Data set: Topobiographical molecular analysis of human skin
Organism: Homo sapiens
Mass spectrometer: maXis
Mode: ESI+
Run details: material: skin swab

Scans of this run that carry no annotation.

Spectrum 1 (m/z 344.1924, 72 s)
m/z | Relative intensity (%)
92.0604 | 3
105.0331 | 22
106.0361 | 3
107.0365 | 3
119.0865 | 3
134.0621 | 3
135.0423 | 4
137.0691 | 4
139.1486 | 3
141.0902 | 3
150.9413 | 3
159.0770 | 3
163.0748 | 100
164.0778 | 13
207.2155 | 3
211.0683 | 4
214.0102 | 4
227.0800 | 3
247.1404 | 3
269.1447 | 3
283.0183 | 3
293.0939 | 3
304.8538 | 4
308.9918 | 3
319.0715 | 3
326.0379 | 3
328.9811 | 3
342.1884 | 3

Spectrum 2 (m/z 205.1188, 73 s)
m/z | Relative intensity (%)
105.0330 | 9
105.0710 | 4
105.9389 | 4
111.0810 | 4
115.0536 | 6
117.0572 | 7
118.0653 | 10
126.0614 | 4
128.0516 | 5
130.0665 | 4
142.8788 | 5
143.0730 | 9
144.0815 | 14
145.9297 | 4
146.0603 | 19
147.0632 | 9
151.0737 | 4
159.0918 | 9
163.9395 | 7
169.0794 | 6
170.0892 | 4
171.0662 | 8
173.0647 | 5
180.0135 | 4
181.9522 | 6
188.0698 | 100
189.0729 | 22
189.1258 | 4

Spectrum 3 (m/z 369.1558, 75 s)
m/z | Relative intensity (%)
97.0674 | 33
105.0343 | 82
115.0873 | 40
157.0815 | 46
160.9896 | 33
207.0665 | 40
219.1187 | 42
229.0982 | 37
233.0775 | 100
276.9802 | 33
281.0950 | 44
283.0685 | 39
285.0153 | 33
293.1279 | 44
351.1636 | 42
366.1427 | 42
367.1392 | 67
367.1964 | 25

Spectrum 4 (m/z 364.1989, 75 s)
m/z | Relative intensity (%)
97.0302 | 10
106.0392 | 9
123.0403 | 9
151.0390 | 11
163.0720 | 11
164.0795 | 11
165.0914 | 14
167.0686 | 100
168.0726 | 25
181.0763 | 14
195.1277 | 10
222.9910 | 10
233.0789 | 19
242.0102 | 14
243.0933 | 18
249.1762 | 13
251.0439 | 10
274.9720 | 13
291.9343 | 11
297.0932 | 12
313.1048 | 10
326.0738 | 11
332.1042 | 10
341.0881 | 13
357.1276 | 15
357.2365 | 11

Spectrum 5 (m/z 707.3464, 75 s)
m/z | Relative intensity (%)
127.9772 | 7
151.9836 | 7
160.9910 | 7
167.0686 | 10
286.0131 | 6
289.0709 | 6
302.0865 | 6
342.9228 | 6
344.1528 | 4
364.1581 | 6
365.1354 | 100
366.1364 | 32
367.1346 | 6
369.1147 | 11
370.1255 | 6
374.0891 | 7
375.1046 | 7
382.0720 | 7
390.0411 | 6
397.1122 | 4
402.8988 | 6
455.3067 | 7
509.6022 | 6
550.1014 | 6
572.5742 | 6
591.0271 | 6

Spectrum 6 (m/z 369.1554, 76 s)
m/z | Relative intensity (%)
109.1012 | 92
157.0847 | 83
166.0194 | 83
193.0862 | 79
202.0450 | 96
206.0436 | 83
207.0595 | 62
220.0702 | 96
229.1970 | 100
233.0771 | 83
234.0839 | 79
236.0531 | 92
244.1116 | 79
268.0628 | 88
277.0661 | 88
282.0725 | 88
303.9761 | 88
307.0899 | 92
309.1524 | 79
329.1324 | 88
343.1363 | 96
353.1036 | 79
365.0118 | 88
366.1514 | 96
367.1372 | 67

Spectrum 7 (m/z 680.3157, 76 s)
m/z | Relative intensity (%)
105.0302 | 3
130.9814 | 3
149.0590 | 3
166.9969 | 3
167.0663 | 6
178.9981 | 3
181.0816 | 3
243.0535 | 3
243.1093 | 4
283.0216 | 3
297.1240 | 4
300.8919 | 4
309.7015 | 3
314.2068 | 3
320.1910 | 3
326.1203 | 3
337.1028 | 54
338.1063 | 11
354.8205 | 4
365.1343 | 100
366.1407 | 26
369.1116 | 9
370.1219 | 4
466.1460 | 3
491.0052 | 3
508.1354 | 3
510.6213 | 3
538.9528 | 4

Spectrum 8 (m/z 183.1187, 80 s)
m/z | Relative intensity (%)
95.9736 | 25
97.9681 | 100
98.9627 | 27
105.0384 | 33
111.0810 | 24
113.9628 | 48
115.9785 | 24
119.0844 | 23
119.9756 | 27
120.0192 | 27
123.0438 | 48
127.0097 | 24
139.0549 | 25
139.0736 | 27
141.9585 | 64
149.0575 | 24
149.0907 | 25
152.9461 | 28
153.0592 | 24
159.9657 | 23
161.0441 | 28
165.0527 | 31
165.0868 | 36
166.0939 | 25
173.0868 | 31
181.0817 | 52

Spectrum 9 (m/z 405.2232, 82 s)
m/z | Relative intensity (%)
96.9958 | 7
103.0126 | 7
108.9975 | 6
127.0074 | 10
129.0203 | 6
133.0420 | 6
147.0294 | 7
155.0366 | 9
156.0399 | 7
173.0468 | 7
181.0492 | 7
199.0633 | 11
217.0719 | 22
223.0785 | 8
235.0911 | 11
244.0589 | 6
245.0686 | 100
246.0705 | 15
249.0162 | 6
253.0483 | 6
263.0798 | 25
285.0388 | 7
326.1169 | 7
341.1621 | 6
342.1532 | 7
349.0729 | 6
359.1736 | 14
370.0241 | 7

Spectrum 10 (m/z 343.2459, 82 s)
m/z | Relative intensity (%)
105.0322 | 20
163.0746 | 32
164.0779 | 4
179.2296 | 2
183.0984 | 100
184.1024 | 10
185.1035 | 2

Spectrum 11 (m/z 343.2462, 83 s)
m/z | Relative intensity (%)
105.0335 | 10
163.0751 | 30
164.0779 | 7
182.0915 | 3
183.0985 | 100
184.1002 | 11

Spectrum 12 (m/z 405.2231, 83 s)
m/z | Relative intensity (%)
108.9967 | 7
123.0073 | 5
123.0370 | 5
129.0232 | 7
137.0224 | 10
145.0160 | 6
155.0358 | 7
156.0373 | 5
159.0299 | 8
163.0280 | 6
170.0631 | 8
172.0627 | 6
173.0238 | 6
173.0460 | 5
181.0547 | 8
191.0559 | 6
199.0639 | 19
217.0720 | 19
245.0683 | 100
246.0691 | 21
247.0840 | 6
263.0805 | 39
263.9833 | 6
264.0770 | 9
282.9512 | 6
341.1628 | 8
359.1727 | 58
360.1729 | 7
